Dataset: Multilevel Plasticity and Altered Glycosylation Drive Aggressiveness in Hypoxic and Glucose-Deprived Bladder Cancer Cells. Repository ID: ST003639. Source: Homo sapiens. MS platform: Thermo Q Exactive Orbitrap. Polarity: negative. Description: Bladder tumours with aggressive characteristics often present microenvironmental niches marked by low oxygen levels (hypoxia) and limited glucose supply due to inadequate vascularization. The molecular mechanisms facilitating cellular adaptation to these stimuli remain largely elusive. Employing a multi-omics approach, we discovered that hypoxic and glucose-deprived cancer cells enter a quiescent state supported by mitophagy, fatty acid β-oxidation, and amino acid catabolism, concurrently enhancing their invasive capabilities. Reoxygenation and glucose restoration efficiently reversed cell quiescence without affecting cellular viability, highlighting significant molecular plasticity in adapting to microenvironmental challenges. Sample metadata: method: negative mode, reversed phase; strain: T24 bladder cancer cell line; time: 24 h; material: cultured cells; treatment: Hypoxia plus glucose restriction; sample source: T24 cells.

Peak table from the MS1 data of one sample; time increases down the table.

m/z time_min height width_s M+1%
308.886 6.71 5.7e4 15 -
176.961 6.73 2.0e5 8 -
498.264 6.73 1.9e5 5 -
201.848 6.73 1.2e5 316 -
440.817 6.73 8.1e4 58 -
518.833 6.73 5.9e4 7 -
318.907 6.73 5.4e4 13 -
161.933 6.73 5.2e4 16 -
130.965 6.73 5.1e4 7 -
538.317 6.75 3.4e5 9 29
286.977 6.75 1.9e5 11 -
102.922 6.75 1.6e5 345 -
316.802 6.75 7.0e4 8 -
189.851 6.75 6.3e4 20 -
342.824 6.75 6.1e4 25 -
324.880 6.75 5.6e4 12 -
305.079 6.77 2.4e5 7 -
249.150 6.77 2.2e5 7 -
213.150 6.77 1.1e5 12 -
226.945 6.77 9.4e4 124 -
296.884 6.77 8.9e4 170 -
438.858 6.77 8.0e4 62 -
325.834 6.77 7.2e4 37 -
277.916 6.77 5.9e4 29 -
362.874 6.79 6.9e4 12 -
221.082 6.79 6.6e4 28 -
141.923 6.79 6.0e4 12 -
483.809 6.79 5.5e4 12 -
99.008 6.79 5.4e4 17 -
278.908 6.82 1.0e5 114 -
329.845 6.82 7.3e4 28 -
376.814 6.82 7.1e4 25 -
467.836 6.82 7.0e4 38 -
334.866 6.82 5.9e4 25 -
344.863 6.82 4.6e4 9 -
443.278 6.84 1.7e5 5 -
187.853 6.84 1.1e5 66 -
496.306 6.84 1.0e5 12 -
360.841 6.84 7.9e4 59 -
233.809 6.84 6.2e4 61 -
353.871 6.84 6.1e4 11 -
160.982 6.84 4.7e4 11 -
309.861 6.86 1.5e5 158 -
497.398 6.86 1.3e5 7 -
499.377 6.86 8.6e4 7 -
389.893 6.86 7.7e4 118 -
456.789 6.86 7.0e4 30 -
183.004 6.86 6.7e4 20 -
181.917 6.88 5.0e5 199 -
450.264 6.88 3.7e5 8 -
176.961 6.88 2.0e5 102 -
281.855 6.88 7.6e4 11 -
378.846 6.88 6.1e4 26 -
146.024 6.88 5.8e4 25 -
283.876 6.88 5.1e4 18 -
294.887 6.90 2.5e5 182 -
259.934 6.90 2.1e5 200 -
257.920 6.90 1.5e5 412 -
232.915 6.90 1.1e5 192 -
147.013 6.90 9.5e4 91 -
351.186 6.90 8.6e4 8 -
454.822 6.90 7.6e4 37 -
375.817 6.90 6.5e4 14 -
75.008 6.90 6.3e4 33 -
310.903 6.90 6.1e4 65 -
175.017 6.90 5.4e4 14 -
199.850 6.93 2.8e5 265 -
408.253 6.93 1.0e5 5 -
101.060 6.93 8.1e4 17 -
227.083 6.95 1.4e5 12 -
225.150 6.95 1.1e5 28 -
555.307 6.95 7.6e4 7 -
267.092 6.95 6.9e4 7 -
114.001 6.95 6.3e4 24 -
353.896 6.95 4.7e4 17 -
217.098 6.97 2.6e5 11 -
174.969 6.97 1.3e5 63 -
187.876 6.97 1.2e5 70 -
241.181 6.97 1.2e5 16 -
292.898 6.97 6.4e4 22 -
320.903 6.97 6.3e4 30 -
144.102 6.99 4.8e5 7 -
188.093 6.99 4.3e5 7 -
574.293 6.99 3.0e5 7 -
301.239 6.99 2.8e5 7 -
590.265 6.99 2.5e5 7 -
400.345 6.99 2.1e5 5 -
398.329 6.99 1.8e5 7 -
461.325 6.99 1.7e5 7 -
512.322 6.99 1.7e5 5 -
434.306 6.99 1.3e5 5 -
178.064 6.99 6.6e4 5 -
178.865 7.01 5.7e4 9 -
194.956 7.01 5.4e4 15 -
221.843 7.04 1.2e5 208 -
449.175 7.04 1.2e5 12 -
227.166 7.04 5.4e4 12 -
212.865 7.06 3.7e5 146 -
272.960 7.06 6.0e4 86 -
214.876 7.08 1.5e5 33 -
